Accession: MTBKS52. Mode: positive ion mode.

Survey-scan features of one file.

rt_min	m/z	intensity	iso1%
18.43	244.878	8.1e0	-
18.43	133.958	5.1e0	-
18.44	110.021	1.3e1	-
18.44	105.969	5.1e0	-
18.45	293.870	6.1e0	-
18.47	184.995	1.3e1	-
18.48	263.872	2.8e1	-
18.48	363.797	1.4e1	-
18.48	310.875	5.1e0	-
18.49	361.800	5.1e0	-
18.50	131.936	9.1e0	-
18.51	100.939	1.7e1	-
18.51	305.914	1.6e1	-
18.52	102.095	1.9e1	-
18.52	160.997	1.5e1	-
18.54	512.832	7.1e0	-
18.54	186.963	3.2e1	-
18.54	111.975	1.7e1	-
18.54	103.964	4.1e0	-
18.56	117.941	3.9e1	-
18.56	156.979	1.5e1	-
18.57	100.515	5.1e0	-
18.58	107.072	5.6e0	-
18.59	115.966	5.8e0	-
18.60	146.948	1.4e1	-
18.60	131.981	5.1e0	-
18.60	111.033	5.1e0	-
18.61	137.972	9.1e0	-
18.62	156.017	1.1e1	-
18.64	202.020	8.0e0	-
18.64	131.944	7.1e0	-
18.65	193.931	1.9e1	-
18.65	102.950	4.1e0	-
18.65	124.961	3.0e0	-
18.67	155.007	3.8e1	-
18.68	107.956	1.5e1	-
18.69	185.992	2.0e1	-
18.70	145.939	3.7e1	-
18.70	146.942	1.6e1	-
18.71	258.891	3.3e1	-
